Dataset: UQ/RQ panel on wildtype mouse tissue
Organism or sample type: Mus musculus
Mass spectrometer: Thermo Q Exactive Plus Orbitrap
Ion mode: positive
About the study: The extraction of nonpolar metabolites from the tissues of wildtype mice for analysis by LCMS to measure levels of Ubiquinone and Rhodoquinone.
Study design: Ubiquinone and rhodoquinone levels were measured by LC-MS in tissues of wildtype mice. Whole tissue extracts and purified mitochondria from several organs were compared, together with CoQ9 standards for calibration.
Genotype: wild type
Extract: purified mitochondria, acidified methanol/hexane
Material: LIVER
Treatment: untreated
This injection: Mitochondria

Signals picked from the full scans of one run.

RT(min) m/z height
9.35 610.2 1.6e4
9.35 702.5 1.9e4
9.35 697.7 1.8e4
9.35 954.8 1.6e4
9.35 644.5 3.2e4
9.35 630.6 2.1e4
9.35 903.7 1.3e4
9.36 604.5 4.1e4
9.36 635.5 3.3e4
9.36 915.7 2.7e4
9.36 613.6 2.5e4
9.36 716.6 2.4e4
9.36 908.7 2.4e4
9.36 899.7 2.2e4
9.36 632.6 1.6e4
9.36 656.5 1.4e4
9.36 840.7 1.4e4
9.36 843.7 1.4e4
9.36 946.7 1.4e4
9.36 638.6 2.5e4
9.36 774.6 1.5e4
9.37 669.6 2.0e4
9.37 702.5 1.8e4
9.37 612.6 5.3e4
9.37 610.6 4.1e4
9.37 717.5 1.4e4
9.37 702.5 1.6e4
9.37 857.7 1.5e4
9.38 616.6 4.2e4
9.38 628.5 3.9e4
9.38 600.5 3.3e4
9.38 766.6 3.0e4
9.38 660.5 2.6e4
9.38 640.6 2.5e4
9.38 774.6 1.5e4
9.38 789.9 1.3e4
9.38 644.5 3.7e4
9.38 688.5 2.6e4
9.38 629.5 1.6e4
9.38 719.5 1.4e4
9.38 691.5 1.3e4
9.39 833.6 1.3e4
9.39 611.7 1.4e4
9.39 697.7 2.0e4
9.39 702.5 1.9e4
9.39 700.6 1.3e4
9.40 688.5 2.5e4
9.40 915.7 3.3e4
9.40 892.7 3.3e4
9.40 631.6 3.2e4
9.40 613.6 2.8e4
9.40 658.5 2.4e4
9.40 669.6 1.8e4
9.40 857.7 1.5e4
9.40 610.2 1.3e4
9.41 669.6 1.8e4
9.41 610.6 3.9e4
9.41 943.7 2.5e4
9.41 716.5 2.3e4
9.41 726.5 2.1e4
9.41 785.6 1.7e4
9.41 774.6 1.6e4
9.41 615.6 8.6e4
9.41 620.4 6.9e4
9.41 909.7 6.8e4
9.41 612.6 6.1e4
9.41 681.5 5.1e4
9.41 892.7 3.5e4
9.41 696.7 3.3e4
9.41 865.7 3.2e4
9.41 915.7 3.1e4
9.41 936.7 2.8e4
9.41 908.7 2.7e4
9.41 688.5 2.5e4
9.41 905.6 2.3e4
9.41 640.6 2.3e4
9.41 841.7 2.1e4
9.41 817.6 1.6e4
9.42 668.6 4.5e4
9.42 686.4 3.4e4
9.42 943.7 2.5e4
9.42 744.6 1.5e4
9.42 857.7 1.3e4
9.42 610.2 1.3e4
9.43 669.6 1.8e4
9.43 666.6 2.4e4
9.43 638.6 2.1e4
9.43 702.5 1.5e4
9.43 610.6 4.0e4
9.44 658.5 2.3e4
9.44 613.6 2.2e4
9.44 656.5 1.4e4
9.44 615.6 8.2e4
9.44 686.4 3.3e4
9.44 697.7 1.4e4
9.45 634.5 6.5e4
9.45 644.5 3.5e4
9.45 915.7 2.9e4
9.45 638.6 2.3e4
9.45 601.5 1.5e4
